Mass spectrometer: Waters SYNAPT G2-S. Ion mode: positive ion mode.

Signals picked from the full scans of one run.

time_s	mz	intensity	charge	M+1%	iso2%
727	803.683	7.6e2	-	-	-
728	343.298	5.7e2	-	-	-
730	694.209	9.7e2	-	-	-
734	355.074	6.2e2	-	-	-
745	831.720	6.2e2	-	-	-
747	983.319	6.7e2	-	-	-
747	789.666	5.6e2	-	-	-
749	836.273	5.9e2	-	-	-
751	296.066	5.9e2	-	-	-
753	760.179	1.0e3	-	-	-
762	761.242	1.4e3	-	-	-
762	284.330	1.1e3	-	-	-
766	612.202	7.4e2	-	-	-
771	348.327	5.8e2	-	-	-
773	832.264	1.9e3	-	-	-
775	834.278	1.4e3	-	-	-
775	240.229	1.4e3	-	-	-
783	762.248	8.5e2	-	-	-
787	612.197	5.7e2	-	-	-
790	906.288	1.2e3	1	79	-
792	368.429	6.1e2	-	-	-
798	272.257	8.2e2	-	-	-
798	732.165	6.5e2	-	-	-
800	735.546	7.1e2	-	-	-
802	212.848	8.9e2	-	-	-
811	738.266	6.9e2	-	-	-
813	296.066	6.9e2	-	-	-
815	343.297	6.3e2	-	-	-
824	731.165	1.5e3	-	-	-
830	381.083	8.4e2	-	-	-
837	760.254	1.8e3	-	-	-
837	196.873	8.5e2	-	-	-
846	368.430	5.9e2	-	-	-
850	1054.334	7.7e2	-	-	-
850	348.327	6.3e2	-	-	-
852	150.107	9.5e2	-	-	-
854	980.328	1.1e3	-	-	-
856	283.174	5.6e2	-	-	-
860	789.672	8.7e2	-	-	-
860	487.514	8.3e2	-	-	-
860	1057.333	6.3e2	-	-	-
862	1131.359	6.8e2	-	-	-
864	984.330	6.1e2	-	-	-
866	815.687	1.6e3	-	-	-
866	1059.350	5.8e2	-	-	-
869	843.706	7.4e2	-	-	-
869	241.268	6.5e2	-	-	-
873	1058.338	9.4e2	-	-	-
875	829.693	1.4e3	-	-	-
875	834.715	7.2e2	-	-	-
877	871.747	2.4e3	-	-	-
877	847.724	1.4e3	-	-	-
879	895.753	6.9e2	1	75	-
881	612.205	1.1e3	-	-	-
881	898.763	9.0e2	-	-	-
884	833.723	2.7e3	-	-	-
884	687.222	1.1e3	-	-	-
886	838.824	1.4e3	-	-	-
886	885.765	1.2e3	-	-	-
886	830.702	7.5e2	-	-	-
